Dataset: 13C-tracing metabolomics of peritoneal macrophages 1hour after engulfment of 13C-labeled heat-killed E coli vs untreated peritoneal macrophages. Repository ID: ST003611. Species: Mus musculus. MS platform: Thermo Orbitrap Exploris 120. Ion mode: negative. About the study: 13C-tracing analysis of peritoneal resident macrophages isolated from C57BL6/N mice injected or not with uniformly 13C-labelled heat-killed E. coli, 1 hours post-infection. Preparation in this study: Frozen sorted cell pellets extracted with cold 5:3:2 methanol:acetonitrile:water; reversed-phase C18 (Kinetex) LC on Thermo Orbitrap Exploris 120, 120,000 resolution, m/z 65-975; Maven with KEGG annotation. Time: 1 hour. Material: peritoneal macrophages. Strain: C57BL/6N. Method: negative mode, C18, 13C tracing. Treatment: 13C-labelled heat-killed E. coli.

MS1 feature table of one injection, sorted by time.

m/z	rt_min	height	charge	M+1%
445.281	2.05	1.6e5	-	-
305.176	2.05	6.8e5	-	-
958.517	2.05	4.8e5	-	-
191.108	2.05	3.6e5	-	-
457.281	2.05	3.3e5	-	-
375.277	2.05	2.9e5	-	-
501.307	2.05	2.7e5	-	-
543.318	2.05	1.6e5	-	-
357.247	2.06	7.1e5	-	-
229.145	2.06	6.7e5	-	-
395.244	2.06	3.8e5	-	-
487.291	2.06	2.4e5	-	-
387.275	2.06	2.3e5	-	-
944.502	2.06	2.1e5	2	98
471.297	2.06	2.0e5	-	-
531.281	2.06	1.8e5	-	-
541.302	2.06	1.5e5	-	-
383.244	2.06	3.1e5	-	-
758.498	2.06	2.8e5	-	-
777.548	2.06	2.5e5	-	-
101.061	2.06	2.1e5	-	-
876.507	2.06	2.0e5	-	-
273.171	2.06	1.2e5	-	-
959.019	2.07	4.5e5	2	62
421.263	2.07	3.4e5	-	-
223.134	2.07	3.2e5	-	-
97.328	2.07	3.0e5	-	-
455.266	2.07	2.9e5	-	-
369.228	2.07	2.7e5	-	-
764.545	2.07	1.6e5	-	-
789.613	2.07	1.6e5	-	-
331.213	2.07	1.4e5	-	-
195.139	2.07	5.6e5	-	-
366.164	2.07	5.4e5	-	-
367.161	2.07	5.3e5	-	-
405.268	2.07	3.9e5	-	-
945.509	2.07	2.8e5	-	-
427.270	2.07	2.3e5	-	-
345.283	2.07	1.8e5	-	-
557.333	2.07	1.4e5	-	-
464.315	2.08	7.5e5	-	-
295.192	2.08	3.1e5	-	-
299.081	2.08	2.2e5	-	-
418.271	2.08	2.1e5	-	-
397.260	2.08	1.2e5	-	-
701.532	2.08	1.9e5	-	-
365.233	2.08	1.6e5	-	-
483.297	2.08	1.5e5	-	-
967.018	2.08	1.4e5	-	-
529.338	2.08	1.4e5	-	-
297.207	2.09	6.5e5	-	-
207.139	2.09	4.8e5	-	-
385.260	2.09	4.1e5	-	-
97.328	2.09	3.4e5	-	-
441.286	2.09	2.6e5	-	-
808.513	2.09	2.3e5	1	54
351.218	2.09	2.2e5	-	-
389.255	2.09	2.2e5	-	-
316.249	2.09	1.7e5	-	-
485.312	2.09	1.3e5	-	-
169.123	2.10	6.1e5	-	-
330.265	2.10	5.9e5	-	-
415.270	2.10	3.3e5	-	-
421.148	2.10	3.3e5	-	-
445.200	2.10	2.2e5	-	-
672.498	2.10	2.1e5	-	-
489.147	2.10	1.4e5	-	-
392.292	2.10	1.1e5	-	-
449.174	2.10	4.7e5	-	-
371.066	2.10	2.0e5	-	-
527.253	2.10	1.6e5	-	-
489.271	2.10	1.5e5	-	-
541.303	2.10	1.3e5	-	-
505.375	2.10	1.2e5	-	-
369.265	2.10	3.2e5	-	-
389.286	2.10	2.4e5	-	-
217.108	2.10	1.3e5	-	-
565.397	2.11	2.4e5	-	-
154.064	2.11	2.9e5	-	-
631.516	2.11	2.5e5	-	-
429.286	2.11	2.2e5	-	-
223.028	2.11	2.0e5	-	-
497.168	2.11	1.8e5	-	-
483.297	2.11	1.5e5	-	-
788.428	2.11	1.5e5	-	-
561.401	2.12	8.3e5	1	34
329.233	2.12	6.4e5	1	35
243.160	2.12	5.1e5	-	-
167.144	2.12	5.0e5	-	-
253.181	2.12	4.7e5	-	-
355.249	2.12	3.2e5	-	-
501.398	2.12	2.9e5	-	-
466.310	2.12	2.0e5	-	-
439.271	2.12	1.9e5	-	-
814.558	2.12	1.8e5	-	-
784.513	2.12	1.6e5	-	-
311.223	2.12	8.6e5	1	27
419.283	2.12	4.7e5	-	-
367.249	2.12	3.8e5	-	-
375.309	2.12	3.0e5	-	-
359.262	2.12	2.9e5	-	-
297.171	2.12	2.8e5	-	-
373.260	2.12	2.2e5	-	-
821.566	2.12	1.9e5	-	-
503.163	2.12	1.6e5	-	-
239.093	2.12	1.6e5	-	-
555.318	2.12	1.4e5	-	-
341.251	2.12	1.3e5	-	-
194.082	2.13	4.9e5	-	-
385.296	2.13	2.1e5	-	-
444.406	2.13	1.9e5	-	-
239.129	2.13	1.3e5	-	-
365.157	2.13	1.2e5	-	-
366.168	2.13	5.5e5	-	-
277.181	2.13	3.2e5	-	-
365.233	2.13	2.1e5	-	-
443.302	2.13	2.0e5	-	-
237.150	2.13	1.9e5	-	-
301.202	2.13	1.7e5	-	-
499.328	2.13	1.7e5	-	-
401.291	2.13	1.6e5	-	-
876.506	2.13	1.5e5	-	-
340.239	2.13	1.4e5	-	-
612.386	2.13	1.3e5	-	-
413.218	2.13	1.2e5	-	-
509.261	2.14	3.7e5	-	-
723.517	2.14	1.9e5	-	-
329.270	2.14	1.9e5	-	-
245.103	2.14	1.6e5	-	-
347.171	2.14	1.5e5	-	-
403.252	2.14	4.9e5	-	-
412.171	2.14	3.5e5	-	-
390.276	2.14	2.9e5	-	-
309.207	2.14	2.2e5	-	-
253.145	2.14	8.8e5	-	-
307.201	2.14	3.8e5	-	-
219.088	2.14	2.6e5	-	-
447.172	2.14	2.3e5	-	-
439.307	2.14	1.8e5	-	-
689.496	2.14	1.4e5	-	-
405.304	2.15	9.6e5	1	25
435.278	2.15	4.4e5	-	-
389.288	2.15	4.0e5	-	-
381.195	2.15	3.1e5	-	-
805.616	2.15	2.7e5	-	-
681.443	2.15	2.6e5	-	-
842.591	2.15	2.4e5	-	-
272.231	2.15	1.8e5	-	-
441.323	2.15	1.7e5	-	-
433.263	2.15	1.5e5	-	-
213.113	2.15	1.3e5	-	-
472.882	2.15	4.3e5	-	-
521.387	2.15	3.5e5	-	-
280.931	2.15	3.0e5	-	-
637.417	2.15	1.9e5	-	-
455.302	2.15	1.8e5	-	-
403.270	2.15	1.6e5	-	-
443.229	2.15	1.2e5	-	-
490.892	2.16	9.6e5	-	-
318.905	2.16	8.9e5	-	-
474.879	2.16	7.5e5	-	-
316.908	2.16	6.6e5	-	-
476.876	2.16	6.3e5	-	-
343.249	2.16	5.0e5	-	-
486.898	2.16	4.7e5	-	-
320.902	2.16	3.9e5	-	-
434.865	2.16	3.1e5	-	-
492.889	2.16	3.0e5	-	-
282.928	2.16	2.9e5	-	-
478.873	2.16	2.7e5	-	-
599.508	2.16	2.3e5	-	-
491.870	2.16	2.3e5	-	-
417.286	2.16	1.9e5	-	-
569.333	2.16	1.5e5	-	-
115.076	2.16	1.2e5	-	-
419.152	2.16	7.9e5	-	-
351.230	2.16	5.3e5	-	-
593.391	2.16	3.6e5	-	-
524.279	2.16	2.5e5	-	-
485.312	2.16	1.8e5	-	-
497.312	2.16	1.6e5	-	-
217.854	2.16	1.6e5	-	-
211.127	2.16	1.2e5	-	-
241.217	2.17	4.0e5	-	-
378.250	2.17	3.7e5	-	-
93.021	2.17	2.1e5	-	-
375.239	2.17	1.6e5	-	-
703.600	2.17	1.4e5	-	-
363.203	2.17	1.4e5	-	-
297.047	2.17	9.8e5	-	-
83.050	2.17	6.4e5	-	-
127.040	2.17	5.6e5	-	-
346.260	2.17	3.2e5	-	-
303.181	2.17	2.5e5	-	-
65.275	2.17	2.4e5	-	-
298.047	2.17	2.3e5	-	-
549.365	2.17	2.2e5	-	-
173.082	2.17	2.1e5	-	-
623.347	2.17	1.9e5	-	-
93.824	2.17	1.9e5	-	-
273.207	2.17	1.6e5	-	-
71.014	2.17	1.5e5	-	-
183.139	2.18	6.8e5	-	-
731.568	2.18	3.7e5	-	-
353.164	2.18	2.8e5	-	-
604.462	2.18	2.7e5	-	-
665.449	2.18	2.1e5	-	-
505.339	2.18	1.9e5	-	-
239.092	2.18	1.2e5	-	-
261.985	2.18	1.1e5	-	-
866.505	2.19	3.4e5	-	-
267.197	2.19	2.0e5	-	-
654.360	2.19	1.9e5	-	-
824.581	2.19	1.8e5	-	-
791.564	2.19	4.5e5	-	-
353.270	2.19	2.8e5	-	-
427.306	2.19	2.1e5	-	-
289.166	2.19	1.8e5	-	-
850.600	2.19	1.2e5	-	-
611.037	2.19	3.6e5	-	-
618.484	2.19	3.3e5	-	-
83.025	2.19	2.9e5	-	-
418.271	2.19	2.1e5	-	-
371.226	2.19	1.7e5	-	-
471.333	2.19	1.5e5	-	-
345.265	2.19	1.1e5	-	-
465.308	2.20	6.8e5	-	-
645.532	2.20	5.4e5	1	33
450.297	2.20	5.0e5	-	-
403.325	2.20	4.4e5	-	-
500.278	2.20	4.3e5	-	-
368.219	2.20	4.0e5	-	-
313.181	2.20	3.6e5	-	-
579.412	2.20	2.8e5	-	-
302.234	2.20	2.1e5	-	-
427.190	2.20	1.3e5	-	-
347.262	2.20	7.8e5	-	-
764.545	2.20	3.4e5	1	41
848.629	2.20	3.2e5	-	-
363.185	2.20	2.5e5	-	-
522.391	2.20	2.1e5	-	-
789.612	2.20	2.0e5	-	-
475.382	2.20	1.8e5	-	-
269.176	2.20	1.6e5	-	-
483.333	2.20	1.6e5	-	-
387.239	2.20	1.6e5	-	-
409.296	2.20	1.5e5	-	-
343.140	2.20	1.3e5	-	-
841.502	2.21	9.4e5	1	56
417.268	2.21	9.2e5	-	-
762.585	2.21	4.5e5	-	-
597.368	2.21	3.0e5	-	-
802.560	2.21	3.0e5	-	-
580.360	2.21	2.7e5	-	-
527.253	2.21	2.6e5	-	-
689.496	2.21	2.5e5	-	-
345.283	2.21	2.3e5	-	-
387.202	2.21	1.6e5	-	-
93.001	2.21	1.4e5	-	-
352.202	2.21	8.5e5	-	-
535.413	2.21	7.6e5	-	-
454.274	2.21	6.9e5	-	-
97.328	2.21	6.5e5	-	-
421.299	2.21	6.0e5	1	27
392.318	2.21	5.9e5	-	-
438.253	2.21	3.8e5	-	-
467.232	2.21	3.7e5	-	-
817.579	2.21	3.3e5	-	-
223.028	2.21	2.9e5	-	-
289.129	2.21	2.5e5	-	-
337.239	2.21	2.1e5	-	-
457.317	2.21	2.1e5	-	-
866.591	2.21	1.9e5	-	-
227.129	2.21	1.7e5	-	-
415.234	2.21	1.6e5	-	-
401.140	2.21	1.1e5	-	-
383.280	2.22	8.9e5	-	-
404.293	2.22	6.5e5	1	20
804.612	2.22	5.2e5	-	-
451.291	2.22	4.9e5	-	-
805.580	2.22	4.6e5	-	-
427.182	2.22	4.2e5	-	-
536.406	2.22	3.4e5	-	-
369.301	2.22	3.2e5	-	-
459.327	2.22	2.4e5	-	-
790.597	2.22	2.3e5	-	-
795.550	2.22	2.2e5	-	-
574.451	2.22	2.1e5	-	-
573.492	2.22	2.1e5	-	-
561.438	2.22	2.1e5	-	-
611.329	2.22	2.1e5	-	-
199.134	2.22	1.5e5	-	-
115.077	2.22	1.4e5	-	-
348.266	2.22	1.3e5	-	-
617.482	2.22	9.0e5	1	43
227.202	2.22	5.3e5	-	-
594.376	2.22	4.1e5	-	-
387.294	2.22	3.9e5	-	-
793.580	2.22	3.9e5	-	-
253.217	2.22	3.6e5	-	-
612.404	2.22	3.0e5	-	-
239.165	2.22	2.4e5	-	-
702.597	2.23	7.7e5	-	-
426.188	2.23	7.5e5	-	-
547.422	2.23	3.2e5	-	-
390.294	2.23	2.0e5	-	-
255.088	2.23	1.9e5	-	-
821.567	2.23	1.6e5	-	-
577.433	2.23	1.5e5	-	-
199.170	2.23	1.4e5	-	-
357.228	2.23	1.3e5	-	-
367.250	2.23	1.2e5	-	-
259.155	2.23	1.2e5	-	-
283.228	2.23	8.4e5	1	19
687.579	2.23	6.4e5	1	55
579.358	2.23	4.2e5	-	-
672.498	2.23	3.5e5	-	-
229.181	2.23	2.2e5	-	-
287.223	2.23	2.2e5	-	-
612.386	2.23	1.9e5	-	-
411.312	2.23	1.7e5	-	-
354.203	2.23	1.7e5	-	-
843.484	2.23	1.6e5	-	-
401.218	2.23	1.6e5	-	-
753.639	2.23	1.5e5	-	-
342.173	2.23	1.3e5	-	-
339.236	2.23	5.2e5	-	-
407.283	2.23	3.8e5	-	-
820.601	2.23	3.6e5	-	-
134.047	2.23	3.5e5	-	-
653.358	2.23	2.7e5	-	-
793.641	2.23	2.5e5	-	-
169.087	2.23	2.1e5	-	-
481.302	2.23	2.1e5	-	-
823.582	2.23	2.0e5	-	-
357.265	2.23	1.9e5	-	-
539.326	2.23	1.9e5	-	-
763.592	2.23	1.8e5	-	-
97.579	2.23	1.4e5	-	-
399.275	2.24	3.3e5	-	-
829.973	2.24	1.6e5	-	-
867.518	2.24	9.5e5	1	53
611.402	2.24	5.7e5	-	-
796.651	2.24	4.5e5	-	-
408.269	2.24	3.9e5	-	-
281.249	2.24	3.8e5	-	-
389.283	2.24	3.5e5	-	-
339.254	2.24	3.3e5	-	-
794.645	2.24	3.2e5	-	-
331.140	2.24	1.8e5	-	-
343.267	2.25	6.2e5	-	-
792.577	2.25	5.6e5	-	-
599.508	2.25	5.0e5	1	42
688.492	2.25	4.9e5	-	-
833.611	2.25	4.4e5	-	-
698.513	2.25	4.1e5	-	-
474.388	2.25	4.1e5	-	-
375.278	2.25	3.9e5	-	-
389.336	2.25	3.4e5	-	-
308.198	2.25	3.0e5	-	-
519.348	2.25	2.8e5	-	-
368.219	2.25	2.6e5	-	-
575.417	2.25	2.2e5	-	-
792.638	2.25	2.2e5	-	-
405.286	2.25	2.1e5	-	-
271.119	2.25	2.1e5	-	-
469.282	2.25	5.9e5	-	-
535.403	2.25	5.5e5	-	-
221.155	2.25	5.3e5	-	-
844.607	2.25	2.5e5	-	-
325.257	2.25	1.9e5	-	-
725.533	2.25	1.3e5	-	-
79.957	2.26	6.1e5	-	-
429.333	2.26	4.2e5	-	-
588.467	2.26	3.7e5	-	-
799.661	2.26	3.4e5	-	-
589.470	2.26	2.7e5	-	-
197.155	2.26	7.4e5	-	-
795.648	2.26	3.6e5	-	-
842.981	2.26	2.7e5	-	-
779.591	2.26	2.7e5	-	-
797.655	2.26	2.7e5	1	73
527.451	2.26	2.7e5	-	-
728.524	2.26	2.6e5	-	-
744.549	2.26	1.8e5	-	-
128.035	2.26	1.7e5	-	-
242.176	2.26	1.5e5	-	-
742.540	2.27	9.3e5	-	-
811.532	2.27	7.4e5	-	-
832.607	2.27	7.2e5	-	-
371.280	2.27	4.6e5	-	-
715.512	2.27	4.0e5	-	-
411.312	2.27	2.7e5	-	-
814.559	2.27	2.7e5	-	-
799.523	2.27	2.7e5	-	-
424.274	2.27	2.7e5	-	-
780.594	2.27	2.5e5	-	-
776.561	2.27	2.2e5	-	-
824.579	2.27	2.2e5	-	-
696.957	2.27	2.1e5	-	-
